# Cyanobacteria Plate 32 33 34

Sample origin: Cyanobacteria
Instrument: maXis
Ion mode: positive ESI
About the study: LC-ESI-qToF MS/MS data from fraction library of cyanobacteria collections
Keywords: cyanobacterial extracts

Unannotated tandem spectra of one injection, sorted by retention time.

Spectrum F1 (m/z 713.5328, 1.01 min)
226.9734	1
309.2786	2
310.2821	2
601.4069	1
710.5818	4
711.4904	1
713.5317	100

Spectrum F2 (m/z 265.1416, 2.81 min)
135.0432	8
145.1015	7
171.0069	5
185.1149	100
186.1187	12
187.1141	7
203.1029	5
235.0602	6
249.1414	7

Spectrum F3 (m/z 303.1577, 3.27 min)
109.0679	2
126.0922	3
133.1002	2
175.1451	3
197.0997	3
212.0719	8
227.0382	3
228.1952	2
245.1125	2
257.1132	2
303.1570	100

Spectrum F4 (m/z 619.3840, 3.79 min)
172.1140	55
331.9550	68
337.1031	80
351.9665	55
415.9777	48
455.9845	72
477.9861	50
540.0055	100
574.9760	50
619.3918	51

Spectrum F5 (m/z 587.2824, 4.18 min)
239.0555	7
337.1042	5
365.1599	21
371.2110	10
441.2583	5
555.2616	6
587.2818	100

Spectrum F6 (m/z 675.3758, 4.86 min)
180.0642	4
264.1253	5
340.2003	5
363.1855	4
381.1970	4
407.1844	5
409.1912	14
479.2275	13
605.3340	14
675.3773	100

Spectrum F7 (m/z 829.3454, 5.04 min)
195.0639	9
213.0758	5
281.0971	37
282.1060	7
295.1117	17
299.1089	5
363.1828	7
367.1359	21
368.1402	10
373.2001	5
381.1503	16
382.1543	9
385.1473	10
434.2070	6
453.1768	12
467.1876	32
468.1974	10
471.1840	18
472.1913	9
553.2252	13
554.2311	13
555.2411	6
557.2222	10
639.2642	14
640.2589	12
643.2516	5
644.2574	6
725.3060	6
726.2960	5
729.2860	6
825.3967	5
826.3984	4
829.3478	100

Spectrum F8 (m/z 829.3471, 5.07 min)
195.0643	4
209.0793	7
213.0700	8
281.0998	28
282.1040	5
295.1141	15
299.1075	22
363.1799	3
367.1350	21
381.1545	17
382.1594	11
383.1505	5
385.1492	11
386.1446	5
434.2000	4
453.1720	21
454.1727	5
467.1876	36
468.1959	6
471.1823	21
472.1836	4
539.2088	4
553.2271	20
554.2289	8
557.2187	11
558.2213	5
626.2462	4
639.2726	12
640.2625	7
643.2515	7
644.2600	6
725.2858	8
726.2974	4
729.3032	4
730.3058	4
829.3465	100

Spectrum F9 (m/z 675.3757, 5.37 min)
172.0954	2
290.1943	2
365.1337	2
391.2365	2
409.1884	2
423.1976	2
431.2367	1
435.1660	6
477.2412	1
479.2359	3
507.2201	3
518.3417	2
519.2662	10
520.2645	2
521.2614	1
586.3268	5
657.3742	2
658.3597	1
675.3770	100

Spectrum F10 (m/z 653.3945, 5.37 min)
100.1105	6
109.1004	4
110.1023	5
113.0954	5
126.0361	9
143.0616	6
156.1017	7
169.0430	9
200.1071	8
215.0445	6
227.1210	6
253.1350	5
270.1641	5
296.1395	18
297.1484	4
324.1373	7
368.1966	6
391.2380	15
392.2438	5
396.1917	5
406.2473	4
409.2510	11
410.2517	5
422.3264	5
437.2498	4
455.2532	4
518.3379	10
536.3520	5
546.3293	4
554.2844	5
554.3699	5
564.3442	8
635.3829	13
636.3859	6
636.4802	6
653.3929	100

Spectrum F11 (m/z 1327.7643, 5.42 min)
675.3776	100
676.3794	37
677.3781	11

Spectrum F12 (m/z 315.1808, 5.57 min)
105.0292	31
149.0608	100
280.1231	52
313.3247	33

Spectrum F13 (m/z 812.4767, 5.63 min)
386.2453	2
565.3189	2
598.3453	3
690.3746	4
691.3730	2
693.4138	6
694.4208	3
695.4196	2
711.4319	2
750.4752	8
751.4714	2
768.4433	4
769.4432	3
791.4968	3
792.4797	2
795.4670	4
808.4216	2
812.4776	100

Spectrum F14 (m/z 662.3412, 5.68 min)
181.1194	5
361.2377	5
362.2331	8
496.2419	11
662.3389	100

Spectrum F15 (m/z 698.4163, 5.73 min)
356.2745	6
361.2358	100
362.2387	24
363.2409	5
698.4153	7

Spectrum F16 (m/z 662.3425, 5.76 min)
361.2380	5
598.3987	5
616.3970	7
658.4044	26
659.4083	100
660.4058	37
662.3444	14

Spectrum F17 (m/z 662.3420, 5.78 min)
302.1417	7
361.2382	9
362.2386	5
658.4027	37
659.4084	100
660.4091	31
660.5187	7
662.3391	9

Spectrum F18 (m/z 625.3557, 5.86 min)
115.0764	1
129.0889	1
203.1400	1
225.1077	1
269.1315	1
290.0024	1
335.2047	1
337.2094	1
361.2231	1
379.2059	1
383.2075	2
415.9804	1
477.9816	1
493.2765	1
497.2657	2
520.3379	1
540.0157	1
620.3746	1
622.0319	4
623.0295	2
625.3552	100

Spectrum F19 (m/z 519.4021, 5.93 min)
163.0737	9
235.1655	8
333.2383	72
334.2412	16
335.2465	11
483.3833	8
501.3850	8
502.3875	15
517.3751	5
519.4019	100

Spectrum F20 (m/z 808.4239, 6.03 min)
164.1054	4
439.2554	7
461.2387	5
686.3172	3
733.3954	5
734.4163	5
808.4222	100

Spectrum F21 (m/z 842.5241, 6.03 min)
162.1329	5
532.3090	6
533.3353	3
672.4084	7
673.4098	9
674.4000	7
739.4608	5
756.4451	4
757.4659	20
758.4686	13
759.4807	5
842.5222	100

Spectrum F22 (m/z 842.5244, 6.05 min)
161.1313	1
209.1638	1
234.1494	1
324.2349	2
345.2155	1
434.2627	1
442.2461	1
447.2570	2
448.2568	2
505.2970	1
506.3043	1
532.3077	2
533.3347	2
551.3354	1
569.3567	1
574.3424	1
632.3829	1
640.3887	1
658.4087	1
661.3717	2
672.4034	5
673.4100	13
674.4152	5
675.4211	3
711.4688	1
739.4593	3
740.4575	2
756.4486	4
757.4683	14
758.4692	12
759.4780	4
814.5256	2
821.5455	2
822.5444	2
840.1318	1
842.5240	100

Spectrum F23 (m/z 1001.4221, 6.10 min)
155.0691	8
156.0743	5
281.1013	16
299.1092	5
367.1414	11
368.1468	3
381.1516	7
382.1544	4
385.1515	8
453.1750	11
467.1899	11
468.1814	3
471.1852	10
539.2098	10
540.2141	3
553.2255	14
554.2365	5
557.2148	10
558.2211	3
625.2545	4
639.2577	12
640.2705	7
643.2587	14
644.2568	5
725.2980	7
726.2930	7
727.2943	3
729.3021	4
811.3402	7
812.3516	6
815.3274	5
816.3362	3
897.3726	4
901.3585	5
997.4640	6
1001.4191	100

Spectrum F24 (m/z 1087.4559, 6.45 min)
155.0712	7
281.0962	9
367.1342	8
381.1526	7
453.1712	11
467.1900	9
471.1847	9
553.2248	12
639.2566	11
643.2531	8
644.2540	5
725.3027	11
726.2983	6
727.3141	4
729.2932	6
811.3466	5
897.3685	12
983.4048	7
1083.4996	7
1087.4595	100

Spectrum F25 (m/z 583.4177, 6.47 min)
583.4180	100
583.8644	3

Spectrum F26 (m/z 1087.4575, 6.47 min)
155.0681	7
156.0753	4
281.0985	12
295.1103	5
367.1342	8
381.1461	7
453.1755	9
467.1919	12
471.1811	9
539.2065	7
553.2218	9
555.2269	4
557.2264	5
558.2289	6
625.2410	5
639.2621	13
640.2722	6
643.2480	7
645.2502	4
725.2984	7
726.2995	7
729.2946	5
811.3384	11
815.3304	5
897.3867	8
898.3613	3
901.3422	4
984.4265	7
986.4252	5
1083.4912	6
1087.4528	100

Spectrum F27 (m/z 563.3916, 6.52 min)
111.0781	5
129.0684	6
131.0859	9
137.0966	13
139.1136	5
140.1155	4
157.1031	6
159.1167	5
163.1151	4
183.1200	4
191.1512	4
195.1407	10
221.1540	9
223.1689	7
259.2092	4
306.2280	4
335.2578	6
337.2510	9
369.2783	15
370.2809	11
561.3969	4
563.3922	100

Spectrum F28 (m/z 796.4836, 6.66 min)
234.1071	1
458.2720	1
474.2697	1
484.2404	1
669.3809	7
670.3798	4
768.4910	1
796.4832	100

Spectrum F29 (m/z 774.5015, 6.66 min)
135.0795	6
166.0881	5
184.1315	5
186.1489	8
194.1184	27
195.1156	4
196.1332	100
197.1358	14
212.1293	4
214.1426	22
215.1494	4
774.5026	58

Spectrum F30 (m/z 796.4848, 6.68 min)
196.1328	1
386.1925	1
458.2641	2
474.2673	1
474.3025	1
475.2613	1
557.3222	1
572.3344	1
599.3832	1
603.3758	1
669.3851	5
670.3815	3
671.3932	1
768.4950	2
769.4911	1
796.4846	100

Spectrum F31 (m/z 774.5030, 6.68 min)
184.1333	5
194.1172	28
196.1338	100
197.1366	10
212.1283	4
214.1431	17
228.1591	4
249.1490	5
285.1810	7
774.5016	55

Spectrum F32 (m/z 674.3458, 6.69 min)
210.0218	7
267.1288	4
289.1766	11
362.1691	15
363.1691	6
408.1547	23
409.1597	5
410.1589	6
446.2534	14
447.2539	6
628.3550	4
671.3735	5
674.3430	100

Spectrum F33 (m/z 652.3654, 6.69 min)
100.1105	11
142.0316	17
151.0741	5
166.1239	6
193.1336	5
201.0697	18
203.0672	8
269.1322	63
270.1381	16
297.1269	100
298.1292	37
299.1294	9

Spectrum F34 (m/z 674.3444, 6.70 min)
165.0220	9
180.0625	9
194.0746	4
210.0157	5
251.1404	3
267.1272	9
269.1318	5
273.1209	4
289.1798	10
309.1394	4
319.1071	4
362.1683	9
362.2245	4
363.1726	3
388.2193	4
408.1557	37
409.1585	4
410.1477	6
446.2535	8
447.2548	6
448.2564	4
460.2631	5
474.3019	4
533.3187	5
628.3504	9
629.3634	3
674.3459	100

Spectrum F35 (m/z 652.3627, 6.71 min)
100.1117	9
142.0317	22
166.1242	8
201.0685	20
269.1315	69
270.1350	14
271.1265	5
297.1275	100
298.1288	20
299.1253	8

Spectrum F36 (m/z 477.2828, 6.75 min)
365.1560	7
477.2834	100

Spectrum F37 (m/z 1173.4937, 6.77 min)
155.0710	20
241.1139	5
242.1120	9
281.0959	6
381.1492	9
453.1721	9
467.1875	11
471.1798	6
553.2330	5
554.2238	6
557.2216	7
625.2416	9
639.2690	8
640.2697	6
643.2556	10
644.2451	8
725.3104	24
729.2856	15
730.3023	5
811.3370	11
812.3406	5
815.3237	18
897.3677	6
1169.5431	7
1173.4963	100

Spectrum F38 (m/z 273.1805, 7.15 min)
123.1157	4
182.1007	2
194.1973	15
230.2194	9
231.2205	4
248.2304	4
271.3139	3
273.1796	100

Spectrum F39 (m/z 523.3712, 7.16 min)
273.1800	100
274.1831	24
521.3171	4
523.3685	63

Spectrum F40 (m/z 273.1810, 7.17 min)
96.0872	2
109.1014	3
193.1947	6
194.2010	7
196.1146	2
229.2134	4
230.2196	15
231.2228	3
273.1803	100
